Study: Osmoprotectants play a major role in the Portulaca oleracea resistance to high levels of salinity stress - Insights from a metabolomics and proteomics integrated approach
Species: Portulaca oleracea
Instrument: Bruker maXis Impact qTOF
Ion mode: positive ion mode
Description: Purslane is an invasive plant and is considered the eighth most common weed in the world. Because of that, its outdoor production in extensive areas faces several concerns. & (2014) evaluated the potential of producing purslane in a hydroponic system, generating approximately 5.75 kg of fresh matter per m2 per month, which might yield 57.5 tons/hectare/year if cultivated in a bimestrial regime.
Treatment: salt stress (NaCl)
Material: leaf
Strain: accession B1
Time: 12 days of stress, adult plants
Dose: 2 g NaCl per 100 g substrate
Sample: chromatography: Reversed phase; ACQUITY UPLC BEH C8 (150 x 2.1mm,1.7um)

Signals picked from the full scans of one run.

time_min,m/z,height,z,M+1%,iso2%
2.38,587.358,8.8e2,-,-,-
2.38,331.923,8.4e2,-,-,-
2.39,681.492,1.3e3,-,-,-
2.39,458.271,1.1e3,-,-,-
2.39,758.884,9.6e2,-,-,-
2.39,954.681,9.0e2,2,75,-
2.39,312.327,9.0e2,-,-,-
2.40,331.260,1.4e3,-,-,-
2.42,431.240,9.6e2,-,-,-
2.42,693.446,8.8e2,-,-,-
2.42,327.077,8.2e2,-,-,-
2.42,739.870,7.7e2,-,-,-
2.42,549.407,1.1e3,-,-,-
2.43,927.534,1.1e3,-,-,-
2.43,526.431,8.1e2,-,-,-
2.44,925.662,8.2e2,-,-,-
2.45,765.545,1.4e3,-,-,-
2.45,758.554,8.7e2,-,-,-
2.46,697.479,1.4e3,1,51,-
2.46,862.568,1.1e3,1,64,-
2.46,720.464,1.0e3,-,-,-
2.46,741.443,9.2e2,-,-,-
2.46,748.516,8.8e2,-,-,-
2.46,928.532,8.0e2,-,-,-
2.47,393.295,1.3e3,-,-,-
2.47,573.485,9.7e2,-,-,-
2.47,429.371,9.1e2,-,-,-
2.47,308.194,8.4e2,-,-,-
2.47,769.498,7.2e2,-,-,-
2.47,433.331,1.2e3,-,-,-
2.47,1012.723,8.0e2,-,-,-
2.47,1343.904,8.0e2,-,-,-
2.47,309.226,7.7e2,-,-,-
2.48,505.852,1.4e3,-,-,-
2.48,599.502,1.0e3,-,-,-
2.48,663.453,1.0e3,-,-,-
2.48,949.462,8.2e2,-,-,-
2.49,797.917,1.0e3,-,-,-
2.49,313.273,1.0e3,-,-,-
2.50,747.516,1.4e3,-,-,-
2.50,917.465,1.2e3,-,-,-
2.50,595.470,1.1e3,-,-,-
2.50,896.433,9.4e2,-,-,-
2.50,781.057,9.2e2,-,-,-
2.50,468.389,8.9e2,-,-,-
2.51,798.240,1.0e3,-,-,-
2.51,623.030,1.0e3,-,-,-
2.51,964.422,7.9e2,-,-,-
2.52,289.289,1.1e3,-,-,-
2.52,324.151,8.8e2,-,-,-
2.52,409.381,8.1e2,-,-,-
2.52,307.299,1.4e3,-,-,-
2.52,461.362,1.2e3,-,-,-
2.52,702.506,1.2e3,-,-,-
2.52,778.231,8.4e2,-,-,-
2.53,797.242,8.1e2,-,-,-
2.53,918.467,7.5e2,-,-,-
2.54,427.357,9.0e2,-,-,-
2.54,308.192,7.4e2,-,-,-
2.55,947.728,1.3e3,-,-,-
2.55,743.480,1.3e3,-,-,-
2.55,366.374,1.1e3,-,-,-
2.56,550.490,1.5e3,-,-,-
2.56,839.574,1.1e3,-,-,-
2.56,549.405,9.2e2,-,-,-
2.56,896.639,8.1e2,2,123,-
2.56,760.509,7.8e2,-,-,-
2.56,406.327,7.6e2,-,-,-
2.57,839.100,8.5e2,-,-,-
2.57,717.566,8.2e2,-,-,-
2.57,361.314,8.1e2,-,-,-
2.57,299.257,8.0e2,-,-,-
2.57,809.577,8.0e2,-,-,-
2.57,592.452,7.2e2,-,-,-
2.57,297.278,9.0e2,-,-,-
2.59,838.572,1.5e3,-,-,-
2.59,953.557,1.1e3,-,-,-
2.59,438.378,1.1e3,-,-,-
2.59,681.162,7.6e2,-,-,-
2.60,959.960,9.0e2,-,-,-
2.61,466.818,8.9e2,-,-,-
2.61,492.839,7.2e2,-,-,-
2.63,867.617,1.2e3,-,-,-
2.63,297.878,1.1e3,-,-,-
2.63,315.156,9.0e2,-,-,-
2.63,664.464,7.8e2,-,-,-
2.63,954.678,7.6e2,-,-,-
2.63,455.313,7.3e2,-,-,-
2.64,489.806,1.3e3,-,-,-
2.64,979.573,1.0e3,-,-,-
2.64,492.834,9.1e2,-,-,-
2.64,430.911,8.4e2,-,-,-
2.65,681.493,1.1e3,-,-,-
2.65,437.360,1.0e3,-,-,-
2.66,591.416,9.7e2,-,-,-
2.66,490.858,9.6e2,-,-,-
2.67,353.266,1.1e3,-,-,-
2.67,431.240,7.9e2,-,-,-
2.67,614.390,1.2e3,-,-,-
2.67,506.850,9.0e2,-,-,-
